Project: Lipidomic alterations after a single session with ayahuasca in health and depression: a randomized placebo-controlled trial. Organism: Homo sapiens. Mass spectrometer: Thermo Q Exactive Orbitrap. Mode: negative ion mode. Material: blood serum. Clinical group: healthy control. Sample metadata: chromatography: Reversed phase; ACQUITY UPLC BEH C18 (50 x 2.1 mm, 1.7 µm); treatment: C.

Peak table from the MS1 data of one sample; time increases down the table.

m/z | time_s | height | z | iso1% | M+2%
298.1565 | 575 | 1.7e5 | - | - | -
742.2985 | 575 | 1.4e5 | - | - | -
767.2849 | 575 | 1.4e5 | - | - | -
158.9889 | 575 | 1.4e5 | - | - | -
619.3259 | 575 | 1.3e5 | - | - | -
201.0208 | 575 | 1.1e5 | - | - | -
690.3648 | 575 | 1.1e5 | - | - | -
301.1656 | 575 | 1.1e5 | - | - | -
346.8787 | 576 | 1.4e5 | - | - | -
407.2657 | 576 | 9.8e4 | - | - | -
405.2131 | 576 | 9.0e4 | - | - | -
441.0182 | 576 | 1.8e5 | - | - | -
217.0881 | 576 | 1.7e5 | - | - | -
417.3408 | 576 | 1.4e5 | - | - | -
828.2821 | 576 | 1.2e5 | - | - | -
453.3954 | 576 | 1.1e5 | - | - | -
156.0050 | 576 | 1.0e5 | - | - | -
344.9992 | 577 | 1.3e5 | - | - | -
415.1978 | 577 | 1.1e5 | - | - | -
371.2074 | 577 | 9.2e4 | - | - | -
603.3077 | 578 | 1.6e5 | - | - | -
630.3424 | 578 | 1.4e5 | - | - | -
588.3063 | 578 | 1.3e5 | - | - | -
515.2820 | 578 | 1.2e5 | - | - | -
389.1819 | 579 | 1.8e5 | - | - | -
171.0201 | 579 | 1.1e5 | - | - | -
532.9817 | 579 | 1.1e5 | - | - | -
163.0764 | 579 | 8.9e4 | - | - | -
276.9313 | 579 | 1.5e5 | - | - | -
558.3007 | 579 | 1.4e5 | - | - | -
127.0765 | 579 | 1.3e5 | - | - | -
375.2935 | 579 | 1.2e5 | - | - | -
204.0264 | 579 | 1.2e5 | - | - | -
303.1450 | 579 | 1.2e5 | - | - | -
216.0047 | 579 | 9.2e4 | - | - | -
149.0093 | 579 | 8.9e4 | - | - | -
224.9930 | 580 | 1.7e5 | - | - | -
162.0196 | 580 | 1.6e5 | - | - | -
287.9118 | 580 | 1.4e5 | - | - | -
378.9852 | 580 | 1.1e5 | - | - | -
